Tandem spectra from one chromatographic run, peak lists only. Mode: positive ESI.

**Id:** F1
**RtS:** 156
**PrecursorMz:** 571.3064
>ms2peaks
- 230.1129 (100)
- 215.1383 (65)
- 183.1483 (46)
- 211.1434 (41)
- 197.1279 (38)
- 243.1337 (31)
- 213.0879 (29)
- 244.1302 (28)
- 328.2210 (27)
- 217.1183 (26)
- 129.1014 (23)
- 314.1705 (22)
- 229.1167 (19)
- 116.0702 (19)
- 183.1123 (18)
- 201.1233 (18)
- 227.1027 (16)
- 231.1157 (15)

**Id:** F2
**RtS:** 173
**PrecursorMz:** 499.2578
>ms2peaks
- 217.1183 (100)
- 474.2086 (80)
- 346.1503 (58)
- 314.1713 (53)
- 363.1767 (46)
- 110.0709 (31)
- 191.0814 (28)
- 475.2115 (28)
- 446.2149 (27)
- 266.1240 (22)
- 302.1345 (18)
- 181.0966 (16)
- 347.1530 (13)
- 199.1069 (12)
- 218.1216 (12)
- 155.0908 (12)
- 318.1538 (12)
- 447.2167 (11)

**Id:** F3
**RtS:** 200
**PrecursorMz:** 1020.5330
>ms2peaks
- 1020.5327 (100)
- 656.3247 (36)
- 577.2960 (14)
- 440.2487 (13)
- 657.3272 (13)
- 365.2182 (13)
- 777.4100 (11)
- 314.1696 (11)
- 337.2211 (11)
- 244.1286 (11)
- 229.1553 (7)
- 245.1299 (6)
- 778.4207 (6)
- 183.1491 (5)
- 413.2029 (5)
- 668.3616 (5)
- 212.1031 (4)
- 755.3875 (4)

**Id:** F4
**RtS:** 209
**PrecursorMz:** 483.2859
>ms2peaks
- 215.1390 (100)
- 183.1485 (32)
- 211.1441 (30)
- 409.2458 (15)
- 308.1953 (14)
- 391.2344 (12)
- 229.1549 (10)
- 216.1418 (10)
- 169.1319 (10)
- 294.1802 (9)
- 126.0534 (9)
- 167.1189 (8)
- 230.1114 (8)
- 426.2712 (7)
- 116.0694 (6)
- 195.1130 (6)
- 98.0609 (6)
- 481.2027 (6)

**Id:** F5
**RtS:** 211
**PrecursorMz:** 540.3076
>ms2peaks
- 215.1389 (100)
- 200.1397 (67)
- 155.1185 (21)
- 183.1122 (19)
- 308.1963 (15)
- 211.1437 (14)
- 141.1017 (14)
- 183.1490 (13)
- 86.0975 (11)
- 216.1411 (10)
- 409.2431 (10)
- 195.1130 (10)
- 201.1412 (10)
- 167.1162 (9)
- 537.3012 (9)
- 294.1805 (8)
- 391.2330 (8)
- 187.1076 (7)

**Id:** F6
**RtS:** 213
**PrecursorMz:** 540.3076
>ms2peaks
- 215.1386 (100)
- 200.1389 (46)
- 211.1439 (20)
- 155.1173 (18)
- 183.1490 (17)
- 183.1133 (16)
- 201.1232 (15)
- 308.1965 (13)
- 216.1407 (12)
- 409.2438 (12)
- 141.1033 (10)
- 86.0973 (9)
- 195.1129 (9)
- 537.3004 (9)
- 316.1843 (8)
- 312.1896 (8)
- 391.2337 (8)
- 426.2708 (7)

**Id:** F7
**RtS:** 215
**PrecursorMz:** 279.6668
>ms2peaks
- 120.0811 (100)
- 171.1480 (44)
- 199.1447 (33)
- 149.0244 (26)
- 143.0735 (25)
- 182.1186 (23)
- 91.0567 (22)
- 164.0482 (20)
- 130.0642 (15)
- 120.0515 (15)
- 103.0535 (14)
- 146.0647 (14)
- 131.0491 (13)
- 136.0486 (13)
- 215.0674 (13)
- 201.1220 (13)
- 250.1546 (12)
- 137.0544 (12)

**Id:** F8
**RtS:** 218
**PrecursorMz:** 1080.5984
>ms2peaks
- 852.4808 (100)
- 1080.5975 (76)
- 853.4806 (58)
- 866.4646 (31)
- 638.3506 (30)
- 308.1964 (23)
- 639.3494 (17)
- 854.4866 (17)
- 865.4764 (16)
- 867.4656 (15)
- 409.2437 (12)
- 326.2058 (12)
- 215.1377 (11)
- 230.1143 (10)
- 620.3365 (10)
- 764.4358 (10)
- 537.3021 (9)
- 545.2878 (9)

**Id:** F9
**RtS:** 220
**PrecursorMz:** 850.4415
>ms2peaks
- 257.1286 (100)
- 850.4429 (98)
- 229.1505 (76)
- 621.3405 (67)
- 230.1130 (61)
- 326.2075 (61)
- 201.1374 (43)
- 244.1291 (43)
- 622.3431 (34)
- 593.3481 (34)
- 211.1434 (32)
- 411.1992 (32)
- 183.1476 (31)
- 314.1695 (31)
- 213.1225 (29)
- 848.4072 (23)
- 132.0822 (23)
- 360.1927 (23)

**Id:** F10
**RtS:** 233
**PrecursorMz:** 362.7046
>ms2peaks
- 217.1335 (100)
- 155.0811 (92)
- 116.0702 (69)
- 245.1285 (59)
- 183.1489 (28)
- 127.0869 (24)
- 120.0810 (23)
- 252.1337 (16)
- 246.1313 (15)
- 218.1363 (14)
- 240.1692 (14)
- 302.1501 (10)
- 284.1384 (10)
- 138.1300 (9)
- 337.2237 (9)
- 257.1281 (8)
- 132.0436 (8)
- 253.1411 (8)

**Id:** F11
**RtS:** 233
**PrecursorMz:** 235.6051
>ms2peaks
- 167.0602 (100)
- 185.0709 (45)
- 140.0491 (34)
- 168.0640 (15)
- 84.0818 (13)
- 213.0660 (6)
- 195.0545 (5)
- 186.0731 (5)
- 84.0452 (4)
- 166.0535 (4)
- 141.0504 (3)
- 212.0838 (3)
- 169.0648 (2)

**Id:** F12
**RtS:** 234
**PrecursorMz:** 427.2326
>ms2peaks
- 130.0654 (100)
- 298.1756 (50)
- 314.1498 (29)
- 169.0759 (21)
- 225.1382 (15)
- 282.1598 (13)
- 427.2344 (10)
- 131.0682 (9)
- 299.1772 (9)
- 86.0973 (8)
- 155.0610 (8)
- 181.0965 (7)
- 315.1537 (6)
- 310.1546 (6)
- 268.1442 (5)
- 125.0349 (5)
- 175.1077 (5)
- 270.1811 (5)

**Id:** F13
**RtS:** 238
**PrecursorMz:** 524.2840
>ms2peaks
- 310.1537 (100)
- 215.1378 (98)
- 282.1588 (73)
- 395.2274 (72)
- 181.0969 (69)
- 169.0755 (64)
- 225.1388 (56)
- 411.2012 (46)
- 266.1289 (31)
- 130.0644 (27)
- 524.2839 (25)
- 311.1576 (22)
- 283.1627 (18)
- 412.2061 (18)
- 226.1415 (17)
- 396.2318 (17)
- 170.0789 (17)
- 155.0606 (15)

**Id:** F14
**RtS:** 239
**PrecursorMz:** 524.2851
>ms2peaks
- 310.1543 (100)
- 215.1385 (80)
- 169.0757 (74)
- 282.1594 (64)
- 225.1387 (59)
- 181.0965 (54)
- 395.2274 (47)
- 411.2029 (34)
- 266.1282 (31)
- 155.0598 (29)
- 130.0652 (19)
- 311.1574 (19)
- 524.2838 (18)
- 412.2047 (15)
- 396.2308 (15)
- 226.1440 (13)
- 116.0714 (13)
- 197.0696 (13)

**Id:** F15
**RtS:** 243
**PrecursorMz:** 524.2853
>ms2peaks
- 310.1544 (100)
- 215.1389 (86)
- 282.1593 (73)
- 169.0758 (59)
- 181.0963 (47)
- 225.1381 (46)
- 395.2274 (44)
- 411.2009 (35)
- 266.1284 (25)
- 155.0602 (23)
- 130.0648 (20)
- 226.1441 (18)
- 311.1565 (17)
- 524.2833 (12)
- 197.0709 (12)
- 283.1625 (10)
- 216.1417 (9)
- 170.0788 (9)

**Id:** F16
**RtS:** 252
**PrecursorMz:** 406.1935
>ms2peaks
- 307.1244 (100)
- 165.0659 (100)
- 406.1954 (72)
- 193.0605 (71)
- 220.1036 (43)
- 116.0693 (40)
- 100.0245 (39)
- 211.1205 (36)
- 348.1865 (30)
- 120.0802 (28)
- 199.0858 (28)
- 183.1473 (24)
- 221.1162 (22)
- 169.0750 (21)
- 130.0648 (20)
- 222.0967 (20)
- 275.1560 (19)
- 194.1227 (19)

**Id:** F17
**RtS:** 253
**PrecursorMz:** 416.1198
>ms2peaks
- 308.0967 (100)
- 277.0917 (89)
- 329.1017 (85)
- 313.0881 (81)
- 160.1139 (79)
- 331.1020 (75)
- 287.0929 (69)
- 322.0932 (69)
- 285.0916 (69)
- 294.1012 (63)
- 309.1094 (63)
- 116.0714 (62)
- 273.0923 (59)
- 323.0956 (58)
- 352.1081 (56)
- 317.1045 (55)
- 251.0981 (54)
- 354.1005 (53)

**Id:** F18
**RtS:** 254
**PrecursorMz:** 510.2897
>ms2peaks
- 282.1438 (100)
- 116.0706 (46)
- 183.1466 (25)
- 157.0985 (24)
- 254.1499 (22)
- 185.0916 (20)
- 229.1551 (17)
- 283.1352 (15)
- 263.0873 (15)
- 195.1165 (14)
- 255.1327 (14)
- 336.1889 (10)
- 117.0717 (10)
- 291.1116 (10)
- 120.0812 (9)
- 268.0700 (9)
- 197.1297 (9)
- 211.1474 (9)

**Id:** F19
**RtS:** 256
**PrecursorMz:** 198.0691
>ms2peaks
- 181.0755 (100)
- 182.0824 (56)
- 154.0645 (39)
- 170.0823 (13)
- 130.0633 (12)
- 155.0697 (12)
- 129.0556 (11)
- 173.0287 (11)
- 169.0761 (10)
- 186.0374 (9)
- 198.0704 (8)
- 183.0874 (8)
- 179.0612 (5)
- 98.0612 (5)
- 171.0885 (4)
- 180.0659 (4)
- 140.0490 (4)
- 167.0632 (3)

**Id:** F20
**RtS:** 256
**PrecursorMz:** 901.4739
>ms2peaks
- 383.2271 (100)
- 229.1545 (63)
- 372.1901 (19)
- 384.2293 (19)
- 286.1755 (18)
- 275.1374 (18)
- 627.3506 (14)
- 901.4806 (14)
- 326.2039 (12)
- 385.2316 (10)
- 217.1333 (10)
- 628.3579 (9)
- 247.1438 (8)
- 155.0816 (7)
- 491.2635 (7)
- 215.1393 (7)
- 674.3381 (6)
- 673.3347 (6)

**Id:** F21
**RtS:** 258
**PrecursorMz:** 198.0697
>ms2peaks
- 181.0756 (100)
- 182.0825 (66)
- 154.0651 (35)
- 130.0663 (20)
- 169.0749 (20)
- 155.0693 (19)
- 170.0833 (17)
- 186.0369 (14)
- 173.0267 (12)
- 183.0880 (10)
- 198.0698 (7)
- 129.0555 (7)
- 142.0572 (7)
- 140.0470 (6)
- 172.0209 (6)
- 110.0748 (6)
- 127.0537 (5)
- 153.0597 (5)

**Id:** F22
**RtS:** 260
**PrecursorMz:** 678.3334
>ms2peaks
- 325.1398 (100)
- 353.1342 (40)
- 211.1436 (27)
- 229.1558 (24)
- 183.1499 (19)
- 326.2084 (19)
- 326.1411 (16)
- 450.1863 (11)
- 116.0698 (9)
- 563.2706 (8)
- 354.1375 (8)
- 258.0608 (8)
- 564.2714 (6)
- 678.3305 (6)
- 327.2075 (6)
- 129.1032 (5)
- 244.1265 (5)
- 230.0657 (5)

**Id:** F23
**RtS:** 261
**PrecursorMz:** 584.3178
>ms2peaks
- 231.1233 (100)
- 183.1486 (41)
- 259.1174 (38)
- 211.1436 (36)
- 232.1268 (15)
- 326.2060 (14)
- 116.0704 (13)
- 229.1525 (12)
- 356.1676 (9)
- 360.1875 (8)
- 184.1511 (7)
- 212.1483 (7)
- 260.1203 (7)
- 216.1225 (7)
- 263.1352 (6)
- 164.0442 (6)
- 558.0139 (5)
- 146.0361 (4)

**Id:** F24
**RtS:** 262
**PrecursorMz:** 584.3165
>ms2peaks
- 231.1230 (100)
- 183.1480 (52)
- 211.1439 (37)
- 259.1186 (35)
- 326.2060 (17)
- 232.1262 (13)
- 360.1923 (11)
- 116.0710 (11)
- 263.1371 (10)
- 260.1209 (8)
- 229.1544 (8)
- 184.1496 (6)
- 356.1737 (6)
- 558.0133 (6)
- 164.0441 (6)
- 212.1448 (5)
- 215.1382 (4)
- 369.2370 (4)

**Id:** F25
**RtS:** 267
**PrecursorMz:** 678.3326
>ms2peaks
- 325.1391 (100)
- 183.1483 (61)
- 211.1445 (58)
- 353.1350 (56)
- 326.2071 (22)
- 258.0609 (19)
- 116.0704 (16)
- 326.1418 (15)
- 229.1535 (14)
- 450.1866 (12)
- 212.1474 (11)
- 354.1356 (11)
- 129.1025 (6)
- 240.0526 (6)
- 184.1524 (5)
- 451.1935 (4)
- 215.1348 (4)
- 255.1102 (4)

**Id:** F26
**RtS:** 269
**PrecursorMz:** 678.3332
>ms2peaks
- 325.1400 (100)
- 211.1442 (46)
- 183.1491 (45)
- 353.1337 (43)
- 326.2057 (23)
- 326.1427 (19)
- 258.0612 (16)
- 450.1833 (12)
- 116.0703 (11)
- 354.1367 (10)
- 229.1532 (10)
- 184.1508 (7)
- 240.0507 (6)
- 212.1453 (6)
- 563.2706 (6)
- 259.0674 (4)
- 327.2080 (4)
- 451.1935 (4)

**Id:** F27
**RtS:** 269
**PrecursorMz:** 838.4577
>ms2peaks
- 821.4180 (100)
- 245.1140 (74)
- 822.4209 (51)
- 340.1602 (24)
- 584.3248 (23)
- 583.3219 (23)
- 823.4169 (21)
- 185.0902 (20)
- 457.2083 (19)
- 226.1192 (19)
- 229.1545 (17)
- 827.4216 (17)
- 638.3481 (16)
- 337.2237 (16)
- 365.2162 (16)
- 653.3591 (15)
- 197.1265 (15)
- 793.4136 (14)

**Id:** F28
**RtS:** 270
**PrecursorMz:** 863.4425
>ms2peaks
- 863.4411 (100)
- 384.1690 (74)
- 356.1750 (60)
- 748.3795 (40)
- 651.3204 (30)
- 259.1223 (29)
- 749.3824 (18)
- 538.2410 (16)
- 766.3873 (15)
- 385.1699 (14)
- 326.2040 (14)
- 652.3351 (14)
- 229.1543 (14)
- 623.3306 (13)
- 357.1782 (13)
- 211.1408 (12)
- 120.0801 (12)
- 245.1137 (11)

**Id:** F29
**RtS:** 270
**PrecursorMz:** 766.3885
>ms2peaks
- 766.3878 (100)
- 356.1749 (81)
- 384.1697 (53)
- 669.3366 (35)
- 259.1210 (34)
- 357.1763 (28)
- 670.3373 (21)
- 229.1541 (21)
- 326.2083 (16)
- 211.1421 (15)
- 360.1877 (14)
- 183.1498 (13)
- 244.1288 (11)
- 299.1127 (11)
- 116.0702 (11)
- 651.3279 (10)
- 385.1716 (10)
- 538.2388 (10)

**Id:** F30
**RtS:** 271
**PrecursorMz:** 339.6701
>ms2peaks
- 325.1391 (100)
- 258.0614 (60)
- 240.0506 (32)
- 116.0702 (21)
- 231.1244 (21)
- 212.0536 (16)
- 326.1420 (12)
- 95.0221 (10)
- 259.0643 (10)
- 257.0775 (9)
- 241.0541 (7)
- 185.0701 (7)
- 230.0697 (6)
- 338.1266 (6)
- 146.0338 (6)
- 213.0617 (6)
- 238.0951 (5)
- 212.0812 (5)

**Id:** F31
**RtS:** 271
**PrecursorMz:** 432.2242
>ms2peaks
- 356.1742 (100)
- 259.1231 (90)
- 384.1666 (66)
- 116.0704 (58)
- 394.1928 (41)
- 310.1515 (34)
- 260.1269 (33)
- 357.1806 (29)
- 345.6637 (28)
- 430.6853 (24)
- 272.1312 (24)
- 169.0738 (22)
- 91.0546 (21)
- 394.6887 (19)
- 219.1053 (17)
- 195.1091 (17)
- 156.0760 (17)
- 123.1209 (17)

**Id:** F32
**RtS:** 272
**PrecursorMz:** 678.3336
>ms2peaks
- 325.1401 (100)
- 183.1492 (58)
- 211.1434 (56)
- 353.1345 (47)
- 326.2053 (23)
- 326.1424 (20)
- 258.0618 (18)
- 229.1537 (12)
- 354.1372 (11)
- 116.0709 (10)
- 240.0513 (9)
- 450.1861 (8)
- 184.1519 (8)
- 212.1464 (6)
- 563.2704 (5)
- 327.2098 (5)
- 451.1910 (4)
- 327.1427 (3)

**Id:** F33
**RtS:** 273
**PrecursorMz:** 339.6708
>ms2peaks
- 325.1385 (100)
- 185.0706 (69)
- 258.0612 (68)
- 167.0596 (57)
- 213.0642 (28)
- 240.0519 (18)
- 195.0549 (17)
- 257.0760 (17)
- 231.1241 (17)
- 116.0709 (17)
- 296.1022 (16)
- 212.0541 (15)
- 326.1419 (14)
- 209.0716 (11)
- 199.0866 (10)
- 168.0607 (10)
- 189.0777 (8)
- 259.0671 (8)

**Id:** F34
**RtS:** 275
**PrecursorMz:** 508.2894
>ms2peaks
- 252.1491 (100)
- 508.2894 (30)
- 365.2329 (21)
- 253.1519 (17)
- 411.2366 (15)
- 266.1625 (13)
- 393.2278 (13)
- 281.1488 (13)
- 366.2351 (7)
- 229.1554 (5)
- 326.2056 (5)
- 394.2321 (5)
- 267.1680 (5)
- 116.0705 (4)
- 156.1001 (4)
- 197.0937 (4)
- 120.0801 (3)
- 110.0752 (3)

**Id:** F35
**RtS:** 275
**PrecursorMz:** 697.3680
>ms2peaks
- 360.1896 (100)
- 263.1386 (41)
- 338.1840 (25)
- 361.1946 (23)
- 211.1249 (19)
- 229.1536 (12)
- 310.1908 (10)
- 264.1434 (8)
- 201.1213 (7)
- 126.0552 (6)
- 116.0714 (6)
- 195.1100 (6)
- 245.1272 (6)
- 244.1280 (5)
- 339.1874 (5)
- 183.1516 (5)
- 697.3655 (5)
- 362.1954 (5)

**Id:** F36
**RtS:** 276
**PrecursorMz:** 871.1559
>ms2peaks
- 344.1811 (100)
- 583.3180 (46)
- 653.3602 (38)
- 227.1015 (34)
- 342.1762 (29)
- 453.2418 (25)
- 229.1168 (23)
- 296.1950 (23)
- 101.0688 (21)
- 638.3496 (20)
- 199.1092 (19)
- 455.2687 (17)
- 365.2213 (16)
- 226.1164 (15)
- 230.1149 (15)
- 229.1541 (15)
- 183.1482 (15)
- 360.1890 (14)

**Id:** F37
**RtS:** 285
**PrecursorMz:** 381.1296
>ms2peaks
- 381.1299 (100)
- 130.0656 (11)
- 210.0816 (8)
- 136.0741 (8)
- 335.1497 (8)
- 155.1124 (7)
- 91.0587 (7)
- 196.0874 (7)
- 154.1681 (7)
- 208.1081 (7)
- 313.2040 (7)
- 159.9598 (7)
- 294.1649 (7)
- 287.8581 (7)
- 161.0729 (6)
- 136.0509 (6)
- 213.1229 (6)
- 278.1337 (6)

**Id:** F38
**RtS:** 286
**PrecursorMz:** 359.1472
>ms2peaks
- 91.0541 (100)
- 110.0732 (21)
- 105.0320 (18)
- 129.1037 (14)
- 235.1012 (13)
- 357.2621 (11)
- 97.0337 (9)
- 219.1060 (9)
- 107.0491 (9)
- 147.0938 (9)
- 166.0862 (9)
- 103.0572 (9)
- 118.0377 (8)
- 201.1448 (8)
- 94.0359 (8)
- 124.0646 (8)
- 118.0679 (8)
- 140.0327 (8)

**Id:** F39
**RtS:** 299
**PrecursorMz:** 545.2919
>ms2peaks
- 545.2903 (100)
- 448.2373 (30)
- 235.1429 (28)
- 402.2319 (18)
- 349.1722 (18)
- 237.1202 (15)
- 334.1717 (14)
- 449.2386 (10)
- 280.1416 (8)
- 206.1102 (7)
- 312.1888 (7)
- 227.1221 (6)
- 335.1741 (6)
- 403.2386 (6)
- 169.1326 (6)
- 191.1130 (6)
- 183.1462 (6)
- 290.1805 (6)

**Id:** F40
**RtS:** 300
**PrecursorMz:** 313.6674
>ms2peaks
- 273.1310 (100)
- 188.0441 (61)
- 231.1220 (39)
- 274.1337 (38)
- 206.0599 (24)
- 166.0988 (21)
- 134.0757 (18)
- 205.0720 (17)
- 163.0581 (15)
- 136.0786 (14)
- 156.0743 (14)
- 110.0694 (13)
- 249.1258 (13)
- 86.0959 (13)
- 214.0656 (12)
- 83.0596 (12)
- 130.1008 (12)
- 101.0072 (12)

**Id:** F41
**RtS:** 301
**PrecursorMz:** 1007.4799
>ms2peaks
- 1007.4807 (100)
- 365.2171 (7)
- 502.2607 (5)
- 136.0764 (5)
- 480.2888 (5)
- 366.2216 (4)
- 622.2014 (3)
- 469.1929 (3)
- 561.2427 (3)
- 288.1313 (3)
- 199.1033 (3)
- 482.2894 (3)
- 731.3732 (3)
- 761.1700 (3)
- 252.7834 (3)
- 546.9364 (3)
- 97.0278 (3)
- 840.3572 (3)

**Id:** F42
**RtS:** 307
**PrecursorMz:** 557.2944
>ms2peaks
- 263.1385 (100)
- 360.1885 (57)
- 264.1125 (40)
- 295.1659 (35)
- 280.1426 (30)
- 292.1089 (25)
- 361.1896 (17)
- 265.1115 (13)
- 101.0727 (13)
- 196.0575 (12)
- 195.0503 (11)
- 129.1022 (11)
- 281.1433 (11)
- 293.1108 (11)
- 110.0737 (10)
- 301.0747 (9)
- 296.1610 (9)
- 292.1637 (8)

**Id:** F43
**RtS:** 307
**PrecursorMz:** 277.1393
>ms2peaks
- 201.0464 (100)
- 219.0578 (62)
- 110.0714 (16)
- 186.0197 (11)
- 149.0200 (11)
- 84.0827 (10)
- 277.1418 (10)
- 202.0469 (10)
- 259.1819 (9)
- 174.0556 (9)
- 86.0996 (8)
- 131.0889 (8)
- 198.1060 (8)
- 152.1019 (7)
- 173.0477 (7)
- 141.0742 (7)
- 256.7810 (7)
- 95.0893 (7)

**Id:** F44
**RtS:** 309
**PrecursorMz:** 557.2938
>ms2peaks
- 263.1390 (100)
- 360.1890 (97)
- 280.1447 (43)
- 295.1651 (35)
- 170.1170 (31)
- 361.1970 (29)
- 198.1160 (26)
- 301.0721 (25)
- 308.1346 (24)
- 416.1678 (22)
- 555.2703 (21)
- 264.1164 (20)
- 281.1479 (19)
- 129.1004 (19)
- 213.0615 (19)
- 277.1412 (17)
- 216.0625 (16)
- 167.1170 (15)

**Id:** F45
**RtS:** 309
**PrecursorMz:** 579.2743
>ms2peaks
- 579.2756 (100)
- 432.2071 (99)
- 433.2074 (29)
- 129.1027 (25)
- 217.1242 (21)
- 335.1588 (19)
- 116.0691 (17)
- 235.1036 (16)
- 382.1717 (16)
- 391.1666 (15)
- 329.6597 (15)
- 138.0574 (15)
- 303.1557 (15)
- 263.1439 (14)
- 264.1334 (13)
- 360.1912 (13)
- 226.1516 (12)
- 364.1675 (12)

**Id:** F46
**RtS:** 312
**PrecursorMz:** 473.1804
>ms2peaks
- 330.1217 (100)
- 331.1249 (20)
- 185.0717 (15)
- 195.0555 (11)
- 358.1170 (9)
- 213.0669 (8)
- 167.0629 (7)
- 269.1614 (6)
- 312.1162 (6)
- 313.1118 (6)
- 186.0739 (5)
- 386.1119 (5)
- 172.1477 (5)
- 427.1559 (5)
- 223.0697 (5)
- 234.0668 (5)
- 95.0855 (4)
- 121.0915 (4)

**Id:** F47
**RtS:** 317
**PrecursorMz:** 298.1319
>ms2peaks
- 298.1329 (100)
- 283.1082 (10)
- 250.0443 (8)
- 188.0804 (5)
- 296.0506 (5)
- 230.0955 (4)
- 257.1125 (4)
- 174.0750 (4)
- 242.0821 (4)
- 213.0896 (4)
- 110.0701 (4)
- 177.0776 (4)
- 239.0677 (4)
- 197.0889 (3)
- 223.0575 (3)
- 154.0126 (3)
- 221.1083 (3)
- 192.9861 (3)

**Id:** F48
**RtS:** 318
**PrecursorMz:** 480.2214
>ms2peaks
- 266.1268 (100)
- 252.0750 (32)
- 224.0825 (26)
- 294.1227 (20)
- 267.1312 (16)
- 365.1636 (12)
- 195.0509 (12)
- 480.2171 (8)
- 105.0329 (8)
- 185.0723 (8)
- 110.0729 (7)
- 346.1856 (7)
- 167.0599 (7)
- 295.1258 (7)
- 136.0856 (7)
- 225.0915 (7)
- 247.1174 (6)
- 213.0632 (6)

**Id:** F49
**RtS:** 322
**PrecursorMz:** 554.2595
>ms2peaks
- 296.1020 (100)
- 324.0972 (91)
- 297.1059 (35)
- 338.2299 (28)
- 325.1032 (25)
- 213.0665 (18)
- 212.0793 (14)
- 339.2351 (10)
- 278.0904 (9)
- 253.1184 (9)
- 141.0999 (7)
- 185.0706 (7)
- 324.1659 (7)
- 167.0604 (7)
- 114.1144 (6)
- 121.0257 (6)
- 303.0598 (6)
- 460.1799 (6)

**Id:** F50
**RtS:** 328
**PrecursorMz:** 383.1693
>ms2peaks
- 280.1437 (100)
- 185.0709 (73)
- 281.1452 (41)
- 213.0658 (37)
- 167.0609 (21)
- 212.0785 (16)
- 195.0541 (15)
- 128.0728 (13)
- 118.0845 (13)
- 168.0652 (12)
- 108.0583 (11)
- 147.0842 (11)
- 262.1317 (11)
- 110.0698 (11)
- 112.0851 (11)
- 169.0994 (11)
- 322.1351 (10)
- 187.0907 (10)

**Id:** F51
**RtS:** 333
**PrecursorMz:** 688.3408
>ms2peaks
- 335.1490 (100)
- 183.1491 (73)
- 211.1433 (70)
- 363.1435 (65)
- 336.1517 (23)
- 326.2063 (22)
- 268.0707 (21)
- 460.1935 (19)
- 250.0594 (14)
- 364.1473 (12)
- 229.1537 (10)
- 212.1470 (10)
- 116.0704 (8)
- 184.1531 (8)
- 269.0714 (5)
- 327.2109 (5)
- 337.1592 (5)
- 573.2787 (5)

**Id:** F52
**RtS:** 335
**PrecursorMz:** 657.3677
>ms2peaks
- 187.0595 (100)
- 127.0395 (27)
- 385.2566 (24)
- 223.2061 (19)
- 205.1941 (15)
- 241.2159 (12)
- 145.0475 (10)
- 206.2007 (9)
- 97.0630 (8)
- 99.0471 (8)
- 188.0622 (7)
- 242.2185 (7)
- 167.1446 (7)
- 205.0700 (6)
- 386.2617 (6)
- 86.0296 (6)
- 276.1449 (6)
- 157.0482 (6)

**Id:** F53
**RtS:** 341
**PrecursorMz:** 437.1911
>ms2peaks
- 437.1921 (100)
- 283.1172 (18)
- 267.1011 (17)
- 158.0324 (17)
- 211.1732 (16)
- 371.1633 (16)
- 97.9916 (16)
- 280.1703 (16)
- 101.0572 (15)
- 122.0734 (15)
- 141.9990 (15)
- 166.1221 (15)
- 202.1130 (14)
- 220.1165 (14)
- 354.0878 (14)
- 359.6996 (14)
- 211.1472 (13)
- 178.0922 (13)

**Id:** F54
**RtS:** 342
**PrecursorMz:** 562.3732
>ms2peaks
- 362.2665 (100)
- 562.3715 (42)
- 123.1157 (17)
- 219.1739 (16)
- 266.1687 (12)
- 305.2139 (12)
- 363.2691 (12)
- 101.0752 (8)
- 229.1523 (7)
- 237.1443 (5)
- 125.0340 (5)
- 251.1963 (5)
- 283.1426 (5)
- 102.0918 (5)
- 110.0715 (5)
- 125.0718 (5)
- 332.1440 (5)
- 343.2664 (5)

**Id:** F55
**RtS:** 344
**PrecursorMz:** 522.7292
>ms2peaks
- 138.0553 (100)
- 517.2662 (62)
- 158.9967 (52)
- 168.0654 (50)
- 186.0742 (47)
- 204.0854 (46)
- 293.0504 (32)
- 126.0539 (24)
- 201.0067 (23)
- 131.0011 (21)
- 144.0669 (19)
- 268.1425 (18)
- 518.2673 (17)
- 352.1701 (17)
- 522.7270 (16)
- 170.9980 (16)
- 321.6573 (16)
- 366.1372 (15)

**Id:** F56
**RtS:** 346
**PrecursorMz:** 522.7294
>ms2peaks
- 138.0545 (100)
- 168.0652 (53)
- 517.2660 (49)
- 186.0753 (42)
- 158.9955 (42)
- 144.0663 (38)
- 204.0857 (34)
- 293.0514 (32)
- 126.0541 (31)
- 170.9963 (29)
- 522.7291 (27)
- 518.2699 (24)
- 203.0201 (24)
- 131.0001 (20)
- 201.0050 (20)
- 212.0547 (16)
- 366.1380 (15)
- 341.1992 (14)

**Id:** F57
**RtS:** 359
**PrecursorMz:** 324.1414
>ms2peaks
- 167.0603 (100)
- 185.0699 (59)
- 280.1451 (34)
- 195.0504 (31)
- 212.0813 (24)
- 155.0351 (18)
- 281.1485 (14)
- 220.0918 (13)
- 153.0227 (12)
- 214.0708 (12)
- 283.1527 (12)
- 285.1766 (12)
- 230.8672 (11)
- 224.0860 (10)
- 115.0428 (10)
- 116.0807 (10)
- 131.0845 (10)
- 247.2332 (10)

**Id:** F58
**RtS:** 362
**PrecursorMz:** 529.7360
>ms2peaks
- 138.0549 (100)
- 186.0730 (47)
- 293.0505 (33)
- 204.0856 (31)
- 427.2482 (25)
- 144.0672 (25)
- 158.9962 (25)
- 165.0477 (24)
- 313.2164 (23)
- 201.0034 (22)
- 231.0200 (21)
- 279.1530 (20)
- 130.9980 (20)
- 173.0303 (19)
- 299.2623 (19)
- 284.0699 (19)
- 319.1490 (18)
- 144.9776 (18)

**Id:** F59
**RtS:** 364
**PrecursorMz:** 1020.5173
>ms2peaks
- 204.0867 (100)
- 366.1375 (81)
- 138.0544 (21)
- 126.0559 (19)
- 186.0766 (18)
- 168.0653 (15)
- 663.3580 (11)
- 144.0661 (11)
- 205.0889 (10)
- 367.1441 (9)
- 169.0668 (7)
- 627.2141 (6)
- 664.3533 (6)
- 368.1402 (5)
- 387.2660 (5)
- 96.0493 (4)
- 684.3903 (4)
- 369.2541 (4)

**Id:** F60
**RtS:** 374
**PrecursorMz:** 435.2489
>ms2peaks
- 133.0639 (100)
- 134.0662 (62)
- 135.0749 (56)
- 275.0841 (52)
- 223.0812 (49)
- 95.0835 (48)
- 219.0736 (47)
- 84.0791 (47)
- 265.0550 (47)
- 278.1874 (46)
- 161.1385 (45)
- 211.0969 (45)
- 215.0759 (45)
- 265.1133 (43)
- 97.1002 (43)
- 103.0592 (43)
- 245.1154 (43)
- 303.1242 (43)

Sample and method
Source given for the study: environmental samples
Mass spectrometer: maXis
Preparation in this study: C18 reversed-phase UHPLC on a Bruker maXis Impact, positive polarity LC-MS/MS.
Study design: Bacteria isolated from several cave sites were profiled by untargeted LC-MS/MS metabolomics. Samples were run on multi-well plates together with blank and wash runs.
Material: bacterial isolate
Setting: cave
Study: Cave Bacteria Metabolic Profiling
